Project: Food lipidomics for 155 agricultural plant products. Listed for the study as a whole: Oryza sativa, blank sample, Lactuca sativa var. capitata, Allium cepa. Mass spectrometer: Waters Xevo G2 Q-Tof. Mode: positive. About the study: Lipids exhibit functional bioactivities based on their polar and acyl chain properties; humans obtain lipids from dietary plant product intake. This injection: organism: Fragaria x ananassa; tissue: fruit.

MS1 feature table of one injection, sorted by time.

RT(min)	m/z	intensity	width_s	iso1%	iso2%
6.67	783.568	4.2e2	6	-	-
6.67	785.591	3.0e2	6	-	-
6.67	715.504	2.8e2	4	-	-
6.67	989.758	2.2e2	4	-	-
6.68	926.802	3.1e2	5	-	-
6.68	1018.863	2.8e2	4	-	-
6.68	756.534	2.2e2	7	-	-
6.69	939.774	6.9e2	5	-	-
6.69	1040.845	5.2e2	7	-	-
6.69	966.793	3.9e2	4	-	-
6.69	931.680	3.4e2	2	-	-
6.70	981.765	9.3e2	3	-	-
6.70	980.785	5.3e2	6	-	-
6.70	954.821	4.4e2	7	-	-
6.70	301.218	2.9e2	4	-	-
6.70	853.724	2.5e2	5	-	-
6.71	758.568	7.2e2	21	-	-
6.71	782.570	5.8e2	3	-	-
6.72	1464.971	8.1e2	4	-	-
6.72	171.146	6.5e2	3	-	-
6.72	827.682	4.3e2	3	-	-
6.72	954.789	4.1e2	4	-	-
6.72	1040.869	3.3e2	4	-	-
6.72	937.760	3.3e2	4	-	-
6.72	1041.847	2.4e2	5	-	-
6.72	939.819	2.3e2	3	-	-
6.73	914.757	9.1e2	4	-	-
6.73	930.802	8.6e2	4	-	-
6.73	929.806	5.0e2	3	-	-
6.73	941.706	4.5e2	8	-	-
6.73	759.566	3.8e2	5	-	-
6.73	139.117	3.1e2	2	-	-
6.73	392.295	2.8e2	4	-	-
6.73	828.699	2.7e2	4	45	-
6.73	938.780	7.8e2	2	-	-
6.73	1466.017	5.0e2	3	-	-
6.73	1469.956	3.0e2	2	-	-
6.74	982.755	6.2e2	3	-	-
6.74	169.133	7.6e2	2	-	-
6.74	836.675	5.5e2	1	-	-
6.74	955.793	5.4e2	2	-	-
6.74	756.567	3.0e2	3	-	-
6.74	712.485	2.6e2	5	-	-
6.74	155.119	2.4e2	2	-	-
6.75	149.021	7.0e2	1	-	-
6.75	787.658	6.4e2	5	-	-
6.75	929.790	5.9e2	2	-	-
6.75	958.829	3.0e2	4	-	-
6.75	125.104	3.0e2	2	-	-
6.75	969.764	2.9e2	2	-	-
6.75	190.964	6.2e2	3	-	-
6.75	942.793	4.1e2	3	-	-
6.75	1026.822	3.4e2	2	71	-
6.75	957.835	2.9e2	2	-	-
6.76	889.759	5.7e2	1	72	-
6.76	880.754	2.5e2	2	-	-
6.76	715.518	2.4e2	3	-	-
6.76	1465.986	7.0e2	6	48	29
6.76	1438.996	2.4e2	7	-	-
6.76	930.787	8.9e2	4	-	-
6.76	139.124	5.9e2	2	-	-
6.76	780.555	5.1e2	2	-	-
6.76	129.099	5.0e2	2	-	-
6.76	183.147	4.3e2	3	-	-
6.77	941.743	7.1e2	3	-	-
6.77	209.083	4.4e2	2	-	-
6.77	928.787	3.8e2	2	-	-
6.77	864.697	3.5e2	4	-	-
6.77	125.109	3.3e2	6	-	-
6.77	955.818	3.2e2	5	-	-
6.77	171.137	3.2e2	2	-	-
6.77	1464.993	7.3e2	6	-	-
6.77	190.955	6.2e2	2	-	-
6.77	758.555	4.8e2	2	48	-
6.77	913.782	4.1e2	1	-	-
6.77	879.743	3.5e2	6	-	-
6.77	129.105	2.9e2	3	-	-
6.77	972.790	2.2e2	5	-	-
6.78	940.712	7.7e2	2	-	-
6.78	761.603	3.2e2	2	-	-
6.78	128.111	3.0e2	4	-	-
6.78	251.179	2.3e2	2	-	-
6.78	957.807	4.0e2	2	-	-
6.78	156.140	3.1e2	5	-	-
6.78	167.033	2.9e2	4	-	-
6.79	128.107	4.3e2	3	-	-
6.79	279.157	4.2e2	1	-	-
6.79	887.747	3.7e2	2	-	-
6.79	786.599	2.9e2	2	-	-
6.79	147.933	7.8e2	15	-	-
6.79	871.559	6.5e2	4	-	-
6.79	891.770	4.9e2	1	-	-
6.79	708.651	4.2e2	2	-	-
6.79	114.089	4.0e2	2	-	-
6.79	690.504	3.6e2	4	-	-
6.79	880.739	2.2e2	3	-	-
6.79	188.959	7.3e2	10	-	-
6.79	953.788	3.5e2	2	-	-
6.79	759.587	3.2e2	1	-	-
6.79	785.593	2.8e2	4	-	-
6.80	155.115	4.7e2	2	-	-
6.80	125.099	4.6e2	1	-	-
6.80	928.759	2.7e2	2	-	-
6.80	142.127	2.7e2	2	-	-
6.80	932.763	2.5e2	1	-	-
6.80	780.554	6.5e2	3	-	-
6.80	887.761	4.3e2	3	-	-
6.80	111.093	4.2e2	12	-	-
6.81	891.734	2.8e2	2	-	-
6.82	890.772	5.6e2	4	-	-
6.82	956.840	3.4e2	2	-	-
6.82	929.779	2.4e2	2	-	-
6.82	782.561	5.4e2	7	-	-
6.82	1464.961	4.4e2	3	-	-
6.82	129.102	3.4e2	2	-	-
6.82	919.727	2.9e2	3	-	-
6.82	893.720	2.2e2	2	-	-
6.83	183.147	5.0e2	3	-	-
6.83	279.161	3.0e2	3	-	-
6.83	959.846	2.3e2	7	-	-
6.83	716.504	2.2e2	2	-	-
6.83	190.955	6.8e2	2	-	-
6.84	437.470	5.5e2	3	-	-
6.84	903.723	2.4e2	3	-	-
6.84	714.493	2.4e2	3	-	-
6.84	890.729	2.2e2	3	-	-
6.84	886.751	5.5e2	1	-	-
6.84	956.818	5.1e2	3	-	-
6.84	954.786	3.9e2	2	-	-
6.84	940.786	3.4e2	2	-	-
6.85	930.804	2.6e2	2	-	-
6.85	756.541	7.4e2	2	-	-
6.85	953.802	4.2e2	5	-	-
6.85	853.711	3.9e2	2	71	56
6.85	814.687	3.7e2	2	-	-
6.85	915.778	5.2e2	3	-	-
6.85	911.764	3.9e2	3	-	-
6.85	757.584	3.9e2	2	74	-
6.85	783.580	2.6e2	4	-	-
6.86	906.266	7.4e2	3	-	-
6.86	813.666	7.0e2	3	-	-
6.86	855.695	4.5e2	2	-	-
6.86	785.573	4.2e2	1	-	-
6.86	167.040	3.4e2	2	-	-
6.86	171.150	3.2e2	1	-	-
6.86	392.287	5.5e2	3	-	-
6.86	944.827	4.4e2	2	-	-
6.87	183.150	7.6e2	3	-	-
6.87	736.641	5.7e2	3	-	-
6.87	958.841	4.4e2	2	-	-
6.87	170.134	4.3e2	3	-	-
6.87	907.245	4.1e2	2	-	-
6.87	759.583	3.9e2	2	-	-
6.87	660.630	2.7e2	1	-	-
6.87	813.701	4.4e2	2	-	-
6.87	814.672	3.8e2	2	-	-
6.87	207.157	2.8e2	2	-	-
6.87	922.759	2.4e2	2	-	-
6.88	190.959	7.5e2	6	-	-
6.88	758.548	6.3e2	3	-	-
6.88	906.248	4.4e2	2	-	-
6.88	855.744	2.6e2	2	-	-
6.88	942.783	6.0e2	2	-	-
6.88	854.708	2.7e2	2	-	-
6.88	712.497	2.5e2	1	-	-
6.88	812.662	1.0e3	2	-	-
6.88	147.935	6.4e2	3	-	-
6.88	918.787	3.8e2	2	-	-
6.88	910.756	3.4e2	1	-	-
6.88	932.804	2.2e2	2	-	-
6.89	301.217	3.7e2	4	-	-
6.89	864.629	2.7e2	3	-	-
6.89	760.559	2.3e2	2	-	-
6.89	907.265	4.4e2	2	-	-
6.89	786.603	3.8e2	2	-	-
6.89	167.035	2.9e2	3	-	-
6.90	128.106	5.6e2	3	-	-
6.90	783.556	4.1e2	2	-	-
6.90	114.093	3.7e2	3	-	-
6.90	1002.841	5.3e2	2	-	-
6.90	933.820	3.4e2	3	-	-
6.90	956.833	2.9e2	1	-	-
6.91	890.789	9.2e2	4	-	-
6.91	296.260	8.5e2	2	-	-
6.91	943.723	6.0e2	1	-	-
6.91	171.150	5.2e2	2	-	-
6.91	557.534	5.2e2	2	-	-
6.91	958.836	5.0e2	1	-	-
6.91	758.575	4.3e2	2	-	-
6.91	427.383	3.3e2	2	-	-
6.91	945.815	2.3e2	2	-	-
6.91	928.768	8.0e2	3	-	-
6.91	190.957	7.8e2	6	-	-
6.91	759.569	4.1e2	2	-	-
6.91	943.818	3.8e2	2	-	-
6.91	933.806	3.4e2	3	-	-
6.91	155.119	3.2e2	2	-	-
6.92	188.961	9.8e2	1	-	-
6.92	574.555	8.3e2	4	-	-
6.92	928.813	4.6e2	3	-	-
6.92	125.111	2.5e2	2	-	-
6.92	891.785	5.8e2	4	-	-
6.92	931.816	3.4e2	3	-	-
6.92	690.501	3.2e2	7	-	-
6.92	199.172	2.6e2	2	-	-
6.93	114.091	6.1e2	2	-	-
6.93	929.798	3.4e2	5	82	-
6.93	786.581	3.1e2	1	-	-
6.93	575.551	2.8e2	3	-	-
6.93	784.589	6.0e2	4	-	-
6.93	957.829	4.5e2	3	-	-
6.93	871.588	4.0e2	3	48	-
6.93	895.742	3.1e2	6	56	-
6.93	916.724	2.9e2	2	-	-
6.94	169.132	6.9e2	4	-	-
6.94	296.255	5.4e2	2	-	-
6.94	151.123	4.6e2	3	-	-
6.94	586.527	4.5e2	3	-	-
6.94	763.663	4.3e2	1	-	-
6.94	171.151	4.2e2	2	-	-
6.94	944.744	3.5e2	3	-	-
6.94	915.812	2.8e2	2	-	-
6.94	864.640	2.8e2	2	-	-
6.94	891.689	2.4e2	2	-	-
6.94	926.790	2.4e2	2	-	-
6.94	149.932	9.5e2	9	-	-
6.94	128.112	5.7e2	2	-	-
6.94	1441.012	2.8e2	2	-	-
6.94	919.709	2.4e2	1	-	-
6.95	940.786	5.4e2	3	44	-
6.95	984.762	4.9e2	2	77	-
6.95	301.213	3.3e2	2	-	-
6.95	129.102	2.7e2	3	-	-
6.95	585.527	7.9e2	3	-	-
6.95	762.649	5.4e2	4	-	-
6.95	207.157	4.3e2	3	-	-
6.95	864.764	3.4e2	4	-	-
6.95	904.737	2.8e2	2	-	-
6.95	918.811	2.7e2	1	-	-
6.95	338.340	5.3e2	2	-	-
6.95	758.573	3.8e2	3	-	-
6.95	155.117	3.5e2	1	-	-
6.95	959.826	2.8e2	2	-	-
6.95	393.354	2.6e2	2	-	-
6.96	918.748	7.1e2	2	-	-
6.96	649.596	2.6e2	3	-	-
6.96	758.593	3.2e2	6	-	-
6.96	279.158	3.0e2	2	-	-
6.97	1029.835	2.8e2	2	-	-
6.97	917.809	5.3e2	1	-	-
6.97	714.502	3.9e2	4	-	-
6.97	782.587	3.1e2	1	-	-
6.97	982.832	3.0e2	2	-	-
6.97	971.768	2.6e2	2	-	-
6.97	958.860	2.3e2	4	-	-
6.98	846.288	9.1e2	2	-	-
6.98	941.788	6.2e2	3	-	-
6.98	927.724	6.1e2	1	-	-
6.98	251.184	4.2e2	2	-	-
6.98	919.773	3.9e2	3	-	-
6.98	983.812	3.9e2	2	-	-
6.98	958.795	3.9e2	2	-	-
6.98	904.728	3.5e2	2	-	-
6.98	1441.980	3.5e2	2	-	-
6.98	137.109	3.0e2	2	-	-
6.98	1030.855	2.3e2	2	-	-
6.98	1042.877	2.2e2	4	-	-
6.98	940.803	7.8e2	3	71	-
6.98	919.742	6.2e2	2	-	-
6.98	301.220	2.6e2	1	-	-
6.98	760.585	2.2e2	3	-	-
6.98	147.933	8.8e2	12	-	-
6.98	890.788	7.9e2	5	-	-
6.98	171.148	4.6e2	1	-	-
6.98	888.703	4.5e2	1	-	-
6.98	947.744	3.3e2	3	-	-
6.98	762.662	3.1e2	2	-	-
6.98	139.126	2.4e2	5	-	-
6.99	690.511	3.0e2	2	-	-
6.99	848.295	7.0e2	2	-	-
6.99	1440.977	3.2e2	2	-	-
7.00	918.725	7.0e2	3	56	-
7.00	1467.025	6.2e2	2	-	-
7.00	932.767	5.6e2	2	-	-
7.00	759.573	4.2e2	3	-	-
7.00	984.759	3.3e2	2	-	-
7.00	957.812	3.0e2	2	-	-
7.00	838.694	5.6e2	1	-	-
7.00	940.791	4.3e2	2	-	-
7.00	789.696	3.5e2	2	-	-
7.00	156.140	2.5e2	3	-	-
7.01	427.374	4.6e2	2	-	-
7.01	1466.981	4.4e2	2	-	-
7.01	111.092	4.2e2	4	-	-
7.01	849.296	4.1e2	3	-	-
7.01	892.768	3.2e2	2	-	-
7.01	846.273	8.8e2	2	-	-
7.01	848.281	7.1e2	5	-	-
7.01	887.736	3.6e2	1	-	-
7.02	784.579	6.1e2	2	-	-
7.02	149.018	5.0e2	1	-	-
7.02	954.809	9.7e2	2	-	-
7.02	916.730	4.7e2	3	-	-
7.02	727.623	2.6e2	3	-	-
7.02	980.759	4.9e2	2	-	-
7.02	764.692	4.6e2	2	-	-
7.02	871.585	4.5e2	3	-	-
7.02	944.739	3.2e2	4	-	-
7.02	915.775	3.0e2	3	-	-
7.02	756.566	2.4e2	4	-	-
7.02	1441.986	2.4e2	2	-	-
7.03	723.658	7.7e2	4	-	-
7.03	183.151	4.9e2	4	-	-
7.03	888.702	3.6e2	2	-	-
7.03	848.291	3.3e2	2	-	-
7.03	945.760	2.5e2	3	-	-
7.03	839.687	5.0e2	6	-	-
7.03	185.155	2.8e2	2	-	-
7.03	688.493	2.7e2	4	-	-
7.03	980.807	2.2e2	1	-	-
7.04	917.782	4.3e2	3	-	-
7.04	869.660	4.0e2	2	-	-
7.04	983.754	3.7e2	3	-	-
7.04	155.117	3.3e2	2	-	-
7.04	831.710	2.4e2	2	-	-
7.04	872.588	2.2e2	1	-	-
7.04	830.697	2.5e2	4	-	-
7.04	750.691	2.4e2	2	-	-
7.04	985.794	2.2e2	2	-	-
7.05	780.548	4.8e2	8	-	-
7.05	427.379	4.3e2	3	-	-
7.05	943.738	1.0e3	2	-	-
7.05	149.932	7.7e2	17	-	-
7.05	918.826	5.3e2	1	-	-
7.05	879.715	4.9e2	6	-	-
7.05	891.782	3.9e2	5	-	-
7.05	129.104	3.7e2	3	-	-
7.05	867.716	3.4e2	5	-	-
7.05	147.930	8.9e2	5	-	-
7.05	870.684	4.1e2	3	-	-
7.05	142.126	3.8e2	2	-	-
7.05	893.723	3.5e2	1	-	-
7.06	980.786	6.4e2	3	-	-
7.06	760.574	4.1e2	2	-	-
7.06	199.171	3.5e2	3	-	-
7.06	982.780	3.1e2	2	-	-
7.06	1468.001	3.0e2	3	-	-
7.06	981.810	2.8e2	2	-	-
7.06	758.564	7.2e2	10	-	-
7.06	869.673	4.3e2	2	-	-
7.06	830.717	4.0e2	3	-	-
7.06	954.796	4.0e2	3	87	-
7.06	1028.859	2.4e2	2	-	-
7.07	169.135	9.3e2	3	-	-
7.07	279.160	5.4e2	3	-	-
7.07	918.788	4.2e2	2	-	-
7.07	167.034	4.2e2	2	-	-
7.07	714.525	2.7e2	3	-	-
7.07	149.027	8.2e2	2	-	-
7.07	888.782	5.2e2	2	-	-
7.07	151.123	3.9e2	1	-	-
7.07	714.502	3.0e2	2	-	-
7.07	958.851	2.2e2	4	62	-
7.08	942.723	6.6e2	2	-	-
7.08	301.218	3.3e2	3	-	-
7.08	982.810	3.1e2	2	-	-
7.08	419.313	2.7e2	2	-	-
7.08	916.793	8.9e2	2	-	-
7.08	758.572	7.9e2	2	-	-
7.08	893.751	5.9e2	2	-	-
7.08	934.736	3.9e2	4	-	-
7.08	206.157	2.7e2	2	-	-
7.09	914.789	5.5e2	3	-	-
7.09	983.788	4.7e2	1	-	-
7.09	759.587	3.5e2	4	-	-
7.09	137.106	3.2e2	2	-	-
7.09	128.110	4.3e2	3	-	-
7.09	881.763	2.5e2	2	-	-
7.09	980.812	2.4e2	2	-	-
7.09	170.124	8.6e2	1	-	-
7.09	190.959	6.6e2	13	-	-
7.09	894.705	3.6e2	2	-	-
7.09	602.551	2.9e2	2	-	-
7.09	171.127	2.4e2	4	-	-
7.10	169.133	8.5e2	10	-	-
7.10	129.102	4.2e2	3	-	-
7.10	813.639	3.5e2	2	-	-
7.10	756.558	2.9e2	1	-	-
7.10	942.769	2.6e2	2	-	-
7.10	795.613	2.5e2	4	-	-
7.10	155.121	2.3e2	3	-	-
7.10	717.681	5.1e2	4	-	-
7.10	938.771	4.9e2	4	-	-
7.10	853.686	3.7e2	3	-	-
7.10	167.036	3.2e2	2	-	-
7.10	786.600	2.5e2	6	-	-
7.10	1466.988	2.3e2	6	-	-
7.10	869.685	2.2e2	3	-	-
7.11	151.123	3.2e2	7	-	-
7.11	853.662	2.6e2	2	-	-
